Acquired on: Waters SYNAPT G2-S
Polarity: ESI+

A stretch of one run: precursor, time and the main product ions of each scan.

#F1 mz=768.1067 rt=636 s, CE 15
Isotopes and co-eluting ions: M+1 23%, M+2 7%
72.045: 12
88.020: 23
99.052: 11
99.056: 12
132.048: 14
136.059: 99
142.081: 20
159.055: 23
184.090: 16
243.111: 58
261.122: 999
262.126: 114
263.116: 16
330.055: 50
341.085: 15
410.018: 31
428.028: 194
429.034: 22
507.987: 12
597.359: 11
701.285: 17
705.038: 15
751.364: 11
768.106: 217

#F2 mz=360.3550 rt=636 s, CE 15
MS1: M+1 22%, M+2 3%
58.065: 10
78.985: 13
83.048: 9
91.053: 155
93.070: 14
96.078: 11
97.065: 16
105.068: 14
107.086: 11
174.018: 16
175.120: 10
212.099: 17
212.932: 14
222.074: 10
239.108: 16
263.130: 11
268.294: 353
269.037: 10
269.297: 112
269.309: 26
270.299: 17
293.128: 10
299.123: 22
309.123: 17
322.845: 10
327.959: 15
342.115: 15
360.356: 999

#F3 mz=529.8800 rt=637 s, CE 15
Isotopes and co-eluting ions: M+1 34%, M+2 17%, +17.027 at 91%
123.114: 730
131.085: 494
152.066: 816
192.140: 645
210.183: 515
225.089: 558
225.108: 601
228.027: 526
230.028: 709
244.095: 526
259.106: 494
261.131: 612
307.061: 698
311.143: 902
322.151: 569
334.092: 526
343.120: 507
345.653: 612
347.069: 569
361.152: 569
365.112: 537
433.128: 526
436.171: 698
468.818: 999
484.198: 494
491.159: 634
494.798: 472
498.206: 558

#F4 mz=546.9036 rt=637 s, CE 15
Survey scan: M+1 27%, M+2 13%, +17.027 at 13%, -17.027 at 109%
103.053: 405
122.060: 386
198.876: 257
231.113: 386
242.111: 552
259.903: 496
260.125: 257
269.118: 282
284.050: 325
305.148: 515
306.100: 270
333.134: 460
338.156: 490
341.142: 484
360.666: 355
375.187: 313
391.145: 306
403.838: 392
411.662: 264
415.664: 576
463.136: 374
466.251: 337
472.677: 276
481.149: 300
488.687: 564
498.174: 313
529.882: 386
530.883: 999

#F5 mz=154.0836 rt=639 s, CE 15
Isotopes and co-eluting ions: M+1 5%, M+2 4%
113.699: 999

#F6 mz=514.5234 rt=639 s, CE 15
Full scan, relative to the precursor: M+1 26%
61.964: 71
96.006: 43
153.052: 73
223.038: 53
230.892: 98
240.264: 171
241.144: 48
243.106: 49
250.858: 53
266.901: 62
308.727: 68
320.130: 52
338.041: 43
386.142: 70
411.496: 145
417.390: 46
422.459: 108
422.466: 329
423.469: 153
424.676: 70
450.162: 96
451.483: 69
456.198: 62
474.194: 53
483.130: 58
498.231: 65
511.071: 57
514.523: 999

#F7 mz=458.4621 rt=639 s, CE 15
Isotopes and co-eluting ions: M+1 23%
91.053: 152
119.079: 108
131.083: 92
147.070: 89
148.049: 76
155.088: 99
196.091: 99
212.234: 293
213.238: 134
215.076: 94
228.075: 74
231.156: 74
235.103: 76
256.035: 82
269.913: 102
279.166: 74
307.120: 73
324.153: 82
341.177: 79
349.132: 150
359.149: 70
366.404: 631
377.991: 71
388.859: 99
401.667: 115
427.418: 196
442.153: 107
458.462: 999

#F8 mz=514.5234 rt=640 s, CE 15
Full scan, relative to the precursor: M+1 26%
80.104: 80
135.112: 60
137.091: 73
155.123: 54
187.139: 98
214.070: 59
226.070: 62
232.085: 77
242.120: 61
242.160: 55
244.126: 52
250.037: 55
270.112: 70
283.151: 64
293.132: 69
326.923: 81
336.223: 57
378.156: 134
422.464: 416
423.469: 114
424.469: 54
436.929: 61
438.685: 53
457.687: 62
458.653: 95
497.212: 77
497.268: 52
514.522: 999

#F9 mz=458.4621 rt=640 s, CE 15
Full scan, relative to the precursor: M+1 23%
80.048: 62
91.054: 92
157.062: 71
173.056: 57
179.102: 71
200.104: 85
207.028: 77
212.237: 262
213.240: 145
219.124: 68
228.041: 74
229.121: 106
237.109: 57
279.133: 89
307.120: 60
314.068: 69
327.896: 96
339.094: 128
350.280: 63
366.400: 287
367.141: 57
367.406: 191
395.661: 89
402.115: 63
402.168: 111
418.662: 65
423.050: 72
458.462: 999

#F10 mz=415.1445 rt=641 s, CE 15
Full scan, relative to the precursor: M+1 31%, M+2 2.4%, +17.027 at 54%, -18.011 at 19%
104.127: 876
117.069: 522
118.065: 376
120.080: 376
123.078: 346
125.056: 361
145.062: 415
150.056: 461
170.835: 377
195.014: 361
204.099: 792
232.093: 999
247.047: 546
249.118: 515
255.982: 407
260.096: 377
272.108: 338
282.066: 407
298.124: 353
310.070: 476
319.984: 945
351.375: 515
351.669: 369
351.986: 484
352.154: 423
362.037: 438
362.112: 453
408.111: 346

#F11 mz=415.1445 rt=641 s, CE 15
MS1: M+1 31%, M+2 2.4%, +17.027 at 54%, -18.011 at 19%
97.098: 241
107.047: 232
107.072: 186
150.053: 208
154.084: 332
159.075: 200
176.104: 255
186.054: 227
201.930: 236
204.096: 519
207.042: 227
219.077: 209
224.070: 255
232.036: 264
232.091: 999
232.116: 441
250.100: 252
262.105: 255
277.114: 555
277.132: 287
294.140: 232
323.003: 300
356.919: 241
358.081: 373
358.089: 512
365.098: 259
373.663: 246
375.653: 232

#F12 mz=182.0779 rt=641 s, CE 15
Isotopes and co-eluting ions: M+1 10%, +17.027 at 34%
52.062: 128
67.917: 140
85.120: 84
86.877: 117
98.975: 374
108.087: 999
115.149: 145
125.882: 340
138.949: 151
139.063: 173
139.839: 184
140.060: 201
140.995: 184
154.081: 435
154.087: 195
156.089: 190
168.044: 110
170.216: 110
172.911: 123
178.952: 78
182.081: 173

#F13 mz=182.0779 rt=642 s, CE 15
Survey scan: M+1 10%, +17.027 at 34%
77.036: 261
81.066: 126
98.970: 279
106.065: 171
124.111: 450
139.909: 162
154.083: 495
155.087: 242
157.028: 135
166.039: 189
167.075: 135
168.042: 999

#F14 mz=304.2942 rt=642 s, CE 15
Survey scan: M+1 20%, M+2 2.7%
58.065: 17
91.053: 251
95.084: 20
96.080: 22
107.143: 38
109.075: 23
116.871: 24
124.078: 37
135.076: 24
136.141: 35
138.091: 24
155.008: 17
156.061: 17
165.066: 26
175.055: 20
192.093: 18
197.080: 22
198.909: 32
208.979: 37
212.233: 566
213.236: 145
230.046: 30
234.938: 19
241.175: 18
269.917: 17
274.212: 26
288.959: 30
304.293: 999

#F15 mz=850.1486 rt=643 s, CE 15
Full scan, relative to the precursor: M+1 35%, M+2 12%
83.047: 48
84.032: 21
136.060: 170
159.055: 31
241.097: 46
242.097: 14
242.107: 14
243.110: 28
244.113: 19
261.122: 416
262.121: 19
262.127: 58
263.117: 21
330.049: 24
343.163: 999
344.164: 158
344.172: 48
344.906: 30
345.162: 36
345.170: 22
410.012: 20
410.022: 17
428.027: 227
429.031: 18
672.602: 18
766.278: 14
786.749: 15
850.146: 396

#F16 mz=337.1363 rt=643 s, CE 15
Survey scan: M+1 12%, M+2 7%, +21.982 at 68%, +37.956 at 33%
78.983: 34
93.956: 24
98.060: 75
116.904: 24
128.064: 49
137.057: 58
139.037: 24
147.040: 35
154.083: 999
155.086: 179
171.078: 26
182.077: 206
183.077: 31
183.082: 44
185.023: 39
191.151: 28
206.990: 26
208.110: 45
218.115: 24
230.937: 65
234.142: 27
277.026: 42
277.033: 27
277.153: 46
281.067: 34
291.115: 33
295.111: 27
328.975: 47

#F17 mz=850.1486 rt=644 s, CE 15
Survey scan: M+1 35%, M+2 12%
83.048: 68
99.054: 13
114.037: 19
136.059: 132
159.057: 41
175.051: 12
184.092: 19
241.094: 15
243.112: 35
261.122: 446
262.120: 18
262.128: 33
330.056: 21
341.087: 12
343.162: 999
344.165: 255
345.159: 45
346.160: 16
410.014: 19
410.024: 28
424.720: 21
428.029: 235
429.031: 32
441.136: 15
544.404: 16
736.774: 12
850.146: 291
850.159: 139

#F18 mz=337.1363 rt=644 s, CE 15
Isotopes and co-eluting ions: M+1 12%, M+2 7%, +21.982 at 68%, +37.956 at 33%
81.069: 39
82.066: 49
84.087: 68
93.055: 61
108.050: 56
109.062: 138
110.065: 35
118.110: 77
126.091: 148
136.099: 40
154.085: 999
165.052: 38
166.965: 57
174.125: 35
182.078: 872
182.957: 41
193.083: 36
208.041: 61
225.930: 47
233.042: 44
234.108: 37
242.924: 49
275.207: 32
276.197: 43
303.203: 37
304.192: 81
308.205: 32
333.109: 34

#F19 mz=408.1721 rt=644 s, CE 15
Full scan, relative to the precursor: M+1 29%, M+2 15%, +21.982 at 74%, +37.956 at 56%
72.883: 226
78.043: 205
79.056: 231
87.101: 192
91.054: 136
93.068: 344
104.018: 152
135.079: 685
150.097: 136
152.106: 332
162.091: 141
163.070: 186
180.100: 999
191.068: 157
207.106: 178
208.094: 965
209.099: 159
225.051: 182
225.121: 187
228.847: 201
253.115: 891
254.040: 187
258.132: 194
308.119: 192
392.392: 185
394.225: 150
402.736: 279
404.818: 145

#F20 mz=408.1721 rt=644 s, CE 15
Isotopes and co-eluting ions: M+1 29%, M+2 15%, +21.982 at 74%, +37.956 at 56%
91.055: 154
95.085: 135
134.097: 143
135.079: 926
135.113: 130
136.060: 130
136.073: 138
136.083: 156
152.107: 126
163.075: 149
164.105: 145
180.098: 999
180.105: 133
181.103: 304
190.084: 434
208.092: 521
222.097: 116
224.098: 140
225.120: 190
236.090: 196
253.113: 349
254.113: 301
272.052: 128
286.069: 239
316.297: 128
318.838: 223
356.106: 218
357.107: 206

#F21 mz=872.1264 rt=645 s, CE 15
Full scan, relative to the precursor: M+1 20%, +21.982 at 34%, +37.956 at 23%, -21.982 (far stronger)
119.009: 88
147.103: 75
253.091: 202
261.120: 435
262.124: 96
262.130: 74
263.077: 388
312.045: 114
314.958: 134
330.059: 80
334.026: 105
343.164: 976
344.165: 195
365.145: 108
445.108: 560
450.011: 177
463.118: 259
520.861: 92
670.021: 110
765.106: 74
768.111: 97
788.379: 79
795.397: 82
850.133: 146
850.153: 727
851.145: 204
852.148: 107
872.130: 999

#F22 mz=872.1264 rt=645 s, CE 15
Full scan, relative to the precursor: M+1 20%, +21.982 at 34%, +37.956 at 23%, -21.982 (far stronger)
232.082: 63
250.091: 92
253.093: 182
254.099: 88
261.124: 416
263.078: 427
264.079: 69
312.044: 117
330.054: 347
334.029: 107
343.161: 999
344.163: 185
345.165: 89
363.056: 74
365.143: 116
377.102: 52
381.078: 90
401.176: 66
432.005: 53
445.108: 595
450.002: 63
450.011: 208
463.115: 264
543.080: 82
576.486: 93
826.082: 66
872.115: 204
872.133: 790

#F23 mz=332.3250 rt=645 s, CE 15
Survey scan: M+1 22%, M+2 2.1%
51.003: 10
58.065: 13
60.905: 9
63.983: 7
65.071: 8
91.053: 244
92.055: 11
92.058: 13
97.938: 7
100.138: 13
106.968: 6
112.046: 5
149.921: 6
154.083: 12
160.927: 5
162.062: 5
167.202: 7
168.101: 5
192.232: 7
196.853: 12
197.083: 8
199.984: 10
240.265: 456
241.268: 110
242.269: 7
300.953: 12
312.679: 7
332.325: 999

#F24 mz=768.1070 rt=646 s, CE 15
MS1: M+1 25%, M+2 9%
88.020: 16
99.055: 14
114.035: 15
124.073: 10
132.046: 24
136.060: 118
142.084: 11
159.056: 22
184.092: 28
243.111: 40
261.123: 999
262.126: 122
263.118: 47
263.128: 14
330.054: 17
341.086: 20
410.018: 32
428.029: 199
429.032: 32
508.000: 11
518.224: 10
728.170: 12
768.107: 177

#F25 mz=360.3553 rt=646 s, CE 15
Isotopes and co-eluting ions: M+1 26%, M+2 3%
78.981: 15
80.049: 18
91.053: 207
133.061: 10
136.074: 35
136.110: 13
149.060: 14
178.062: 13
179.080: 36
190.027: 27
198.109: 21
214.049: 11
224.124: 13
242.078: 22
252.207: 12
261.081: 12
262.924: 10
264.103: 18
266.086: 20
268.293: 313
268.299: 149
269.296: 84
280.107: 18
281.104: 12
319.216: 17
320.204: 21
343.008: 18
360.356: 999

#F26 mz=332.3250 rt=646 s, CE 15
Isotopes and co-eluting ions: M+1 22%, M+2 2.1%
58.066: 6
65.037: 7
91.053: 230
92.056: 23
117.067: 13
137.104: 7
240.264: 607
241.269: 101
242.271: 13
317.099: 6
332.325: 999

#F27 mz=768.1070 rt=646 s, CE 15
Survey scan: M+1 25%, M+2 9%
88.021: 25
132.046: 30
136.060: 127
137.065: 13
142.082: 18
142.085: 10
159.055: 46
175.050: 12
184.093: 22
243.114: 45
261.122: 999
262.124: 142
263.120: 49
263.126: 17
330.052: 26
341.086: 18
410.017: 21
428.028: 195
429.021: 10
429.032: 19
507.996: 23
768.106: 180

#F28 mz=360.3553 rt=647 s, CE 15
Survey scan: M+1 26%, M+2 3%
58.064: 14
89.061: 37
91.052: 110
92.060: 17
96.043: 17
98.057: 10
99.929: 16
135.077: 72
136.091: 14
140.069: 21
156.009: 10
178.081: 11
180.098: 27
193.163: 10
205.089: 12
207.056: 14
216.110: 14
217.138: 23
218.094: 13
236.082: 24
238.051: 29
245.737: 44
268.295: 566
269.297: 35
286.107: 11
302.173: 15
307.731: 22
360.356: 999

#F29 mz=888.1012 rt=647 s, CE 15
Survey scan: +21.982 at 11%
118.844: 36
122.887: 51
134.845: 50
166.947: 36
261.120: 156
279.052: 51
330.931: 33
343.162: 200
344.160: 65
350.002: 44
381.119: 50
396.348: 36
420.243: 44
461.083: 132
462.088: 45
476.685: 35
479.090: 223
750.157: 52
768.097: 41
846.416: 36
850.145: 999
851.134: 62
851.153: 279
860.535: 41
872.132: 181
874.096: 68
880.373: 49
888.099: 574

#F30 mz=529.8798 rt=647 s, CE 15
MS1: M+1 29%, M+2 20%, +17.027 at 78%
177.096: 377
222.994: 368
234.105: 424
239.146: 481
265.982: 641
286.213: 443
304.835: 377
305.147: 707
315.111: 452
336.335: 999
361.130: 396
361.164: 500
361.651: 349
374.114: 679
376.142: 622
380.090: 434
385.846: 519
387.959: 434
388.176: 386
409.176: 584
413.158: 537
415.177: 556
429.850: 415
438.455: 895
444.093: 688
457.188: 424
459.680: 415
479.159: 679

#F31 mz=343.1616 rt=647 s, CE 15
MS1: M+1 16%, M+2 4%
70.029: 395
81.068: 345
83.049: 211
92.059: 193
109.098: 212
143.091: 232
150.090: 247
158.040: 158
163.072: 217
165.085: 366
165.099: 178
174.019: 163
188.003: 163
196.934: 217
198.914: 247
199.040: 227
210.035: 173
211.200: 311
212.140: 183
226.927: 380
237.086: 208
240.229: 999
261.120: 967
261.126: 266
305.063: 346
307.712: 178
310.090: 217
343.160: 532

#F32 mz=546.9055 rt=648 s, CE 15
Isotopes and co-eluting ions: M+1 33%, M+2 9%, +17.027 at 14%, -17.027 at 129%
77.037: 575
143.886: 471
175.076: 565
186.075: 368
189.088: 368
203.076: 396
226.080: 500
227.066: 999
249.948: 754
258.891: 707
260.119: 537
288.119: 396
300.906: 716
326.141: 434
333.132: 531
342.139: 829
350.124: 405
374.166: 481
378.161: 443
424.131: 820
461.142: 698
470.868: 452
497.187: 405
502.578: 396
505.449: 584
511.870: 396
535.228: 390
543.000: 434

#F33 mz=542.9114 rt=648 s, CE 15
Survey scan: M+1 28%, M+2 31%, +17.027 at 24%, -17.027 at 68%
135.078: 542
180.953: 604
185.090: 456
188.103: 617
189.065: 518
241.893: 972
242.152: 703
251.106: 518
258.897: 518
262.106: 987
308.249: 950
313.935: 530
320.075: 715
344.148: 481
357.230: 481
359.154: 592
375.142: 506
430.129: 691
443.119: 530
466.218: 999
470.868: 518
482.175: 592
493.170: 456
507.144: 888
511.344: 617
516.691: 469
526.174: 641
529.370: 421

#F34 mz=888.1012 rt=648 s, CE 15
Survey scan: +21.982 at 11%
187.142: 59
261.123: 245
279.055: 54
303.022: 49
330.052: 225
330.926: 54
342.678: 75
343.161: 544
343.209: 53
345.169: 109
381.119: 79
403.896: 59
447.971: 52
452.123: 72
461.056: 54
461.083: 432
462.929: 60
479.077: 92
479.086: 303
480.083: 96
559.050: 114
599.756: 114
647.987: 62
655.069: 125
682.574: 48
790.105: 60
804.301: 79
888.096: 999

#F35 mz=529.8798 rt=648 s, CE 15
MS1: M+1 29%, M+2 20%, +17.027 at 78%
109.091: 428
157.060: 542
189.114: 471
230.112: 457
266.955: 828
275.099: 999
283.252: 500
284.214: 671
286.100: 671
287.135: 983
288.063: 500
332.154: 685
334.031: 500
378.154: 842
389.158: 785
392.174: 585
406.662: 485
450.674: 443
462.267: 942
468.339: 457
469.167: 485
480.172: 785
496.162: 871
497.182: 585
499.153: 500
511.228: 571
513.135: 514
515.358: 557

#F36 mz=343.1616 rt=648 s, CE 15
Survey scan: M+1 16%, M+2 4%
91.052: 917
109.063: 555
110.059: 379
121.062: 344
135.078: 527
138.094: 511
158.025: 661
174.018: 300
180.098: 282
181.109: 326
200.972: 511
210.054: 282
211.205: 379
216.139: 670
240.228: 970
242.919: 829
243.033: 282
243.088: 282
249.095: 344
254.240: 408
257.043: 291
261.124: 999
261.130: 486
263.126: 450
266.951: 317
297.910: 414
325.145: 282
343.164: 460

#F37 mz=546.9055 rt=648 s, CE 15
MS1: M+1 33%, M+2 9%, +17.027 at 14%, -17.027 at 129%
141.054: 421
187.113: 470
216.090: 509
224.098: 480
226.230: 343
236.036: 411
258.038: 421
258.894: 548
259.898: 421
274.080: 392
281.104: 333
284.911: 441
288.118: 783
333.137: 617
348.256: 372
374.164: 460
378.097: 656
391.147: 353
420.117: 607
438.077: 401
462.170: 401
470.677: 930
471.866: 598
480.162: 470
483.199: 490
512.869: 548
528.228: 343
530.882: 999

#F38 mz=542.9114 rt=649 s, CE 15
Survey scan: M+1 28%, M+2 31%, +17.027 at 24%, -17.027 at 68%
97.037: 486
133.060: 500
162.062: 541
165.088: 569
181.046: 652
187.140: 874
188.138: 583
331.221: 500
341.211: 652
346.171: 888
374.134: 638
382.668: 500
414.234: 513
414.379: 999
425.257: 541
428.206: 833
444.403: 541
452.231: 527
470.865: 791
478.681: 819
482.666: 527
486.171: 874
493.190: 819
501.735: 694
509.156: 486
528.131: 680
529.904: 736
536.746: 791

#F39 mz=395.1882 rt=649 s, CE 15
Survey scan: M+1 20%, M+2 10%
67.053: 463
93.056: 682
135.125: 682
136.074: 402
146.055: 402
160.073: 767
175.106: 658
182.081: 494
182.998: 804
187.141: 560
195.101: 426
198.914: 451
225.057: 402
234.110: 548
243.061: 548
250.086: 634
254.908: 560
279.135: 536
292.953: 426
296.288: 950
299.680: 999
307.145: 500
314.957: 402
315.760: 487
318.127: 573
332.195: 621
335.223: 792
360.251: 682

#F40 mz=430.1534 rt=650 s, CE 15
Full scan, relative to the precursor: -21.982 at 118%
101.114: 85
105.066: 91
112.085: 101
122.056: 85
136.073: 235
141.068: 140
179.101: 91
204.099: 188
204.115: 89
206.067: 97
220.090: 178
232.093: 420
232.237: 81
233.096: 113
242.043: 103
250.124: 97
268.911: 89
272.122: 81
277.116: 105
278.095: 81
281.109: 83
284.094: 89
293.104: 136
306.835: 85
362.099: 103
368.108: 135
388.180: 127
430.154: 999

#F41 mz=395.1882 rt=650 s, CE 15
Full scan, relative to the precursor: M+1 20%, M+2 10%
60.908: 500
83.061: 943
91.052: 430
106.072: 430
133.072: 638
138.951: 874
167.102: 999
169.077: 430
171.101: 777
177.090: 472
202.078: 624
214.085: 680
215.104: 430
228.924: 902
253.060: 500
266.952: 597
281.127: 624
295.212: 500
296.291: 874
296.916: 591
301.883: 694
324.179: 680
325.086: 486
332.096: 513
345.323: 611
355.076: 458
368.163: 430
379.317: 638

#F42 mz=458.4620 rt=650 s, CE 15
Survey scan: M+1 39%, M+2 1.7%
71.106: 148
71.880: 95
91.904: 87
131.019: 97
188.102: 92
201.085: 121
217.083: 114
228.105: 118
259.100: 92
261.120: 92
277.739: 121
279.131: 103
292.695: 87
303.221: 160
307.119: 193
309.355: 131
325.076: 95
326.653: 121
334.288: 112
366.402: 403
367.417: 93
389.669: 121
397.097: 128
407.764: 150
426.810: 90
429.515: 135
449.068: 104
458.462: 999

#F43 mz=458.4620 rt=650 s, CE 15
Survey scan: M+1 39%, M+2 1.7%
58.064: 88
113.054: 92
146.091: 61
159.117: 72
208.805: 75
212.233: 152
216.067: 61
220.106: 114
233.133: 65
252.049: 64
259.072: 59
262.104: 62
271.020: 64
279.127: 75
338.278: 69
339.139: 108
341.173: 75
344.308: 93
352.080: 61
366.403: 777
367.407: 219
396.151: 105
399.840: 111
410.156: 61
422.135: 70
423.110: 61
426.181: 103
458.461: 999

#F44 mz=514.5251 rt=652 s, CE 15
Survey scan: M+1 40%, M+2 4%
82.064: 85
140.105: 82
175.072: 146
191.775: 80
192.106: 146
220.096: 122
226.245: 85
227.101: 149
240.260: 262
240.268: 238
241.271: 114
252.070: 120
268.075: 96
285.070: 104
345.138: 114
349.164: 160
352.166: 98
370.254: 82
384.158: 184
403.143: 120
422.463: 999
423.452: 110
423.471: 266
424.473: 90
440.825: 109
498.162: 136
511.587: 104
514.520: 928

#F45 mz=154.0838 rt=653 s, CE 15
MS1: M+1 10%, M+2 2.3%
98.058: 999

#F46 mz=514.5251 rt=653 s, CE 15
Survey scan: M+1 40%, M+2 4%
177.088: 80
202.081: 82
240.263: 205
241.266: 87
249.163: 123
255.140: 112
262.075: 100
266.082: 85
268.294: 75
286.765: 78
301.107: 94
302.132: 91
304.140: 91
347.167: 87
359.658: 96
378.165: 94
381.138: 130
385.159: 121
392.203: 85
393.661: 85
407.667: 132
419.824: 130
422.463: 999
423.467: 166
451.172: 103
465.676: 142
492.689: 93
514.526: 891

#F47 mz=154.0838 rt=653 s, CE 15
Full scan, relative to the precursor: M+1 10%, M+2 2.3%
81.051: 322
108.079: 847
110.071: 999
135.175: 254

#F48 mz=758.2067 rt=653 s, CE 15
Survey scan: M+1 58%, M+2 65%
147.062: 421
207.027: 240
221.079: 210
266.996: 155
281.047: 999
282.051: 80
283.051: 80
326.965: 98
326.978: 88
341.011: 255
342.011: 202
343.014: 116
355.062: 227
359.026: 86
415.023: 285
416.038: 88
418.161: 62
429.084: 189
429.907: 85
430.075: 68
478.199: 94
499.807: 64
503.104: 195
504.099: 121
505.093: 72
617.235: 76
726.323: 76
758.205: 547

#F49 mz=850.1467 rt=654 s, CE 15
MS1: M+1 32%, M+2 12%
83.048: 72
132.045: 10
136.060: 153
159.058: 39
170.064: 15
184.092: 28
241.096: 19
243.110: 35
261.122: 351
262.123: 51
263.110: 10
341.082: 12
343.162: 999
343.923: 10
344.163: 165
345.155: 23
345.162: 59
410.017: 50
428.027: 217
429.033: 23
464.693: 11
478.509: 10
507.993: 17
510.068: 18
715.094: 11
850.146: 352

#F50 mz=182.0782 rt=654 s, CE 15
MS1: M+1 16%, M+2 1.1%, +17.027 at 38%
106.063: 138
122.952: 110
142.073: 171
154.083: 999
155.082: 138
165.044: 121

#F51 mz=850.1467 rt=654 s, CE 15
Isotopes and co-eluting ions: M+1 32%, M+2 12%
83.048: 76
88.020: 11
136.060: 112
159.056: 23
170.061: 12
241.096: 19
243.110: 34
261.122: 411
262.126: 46
263.116: 12
331.058: 23
341.083: 10
341.088: 20
343.163: 999
344.164: 209
345.156: 40
345.168: 14
410.015: 25
423.122: 14
428.029: 312
429.036: 28
441.138: 20
442.140: 10
552.082: 10
783.310: 11
850.149: 253
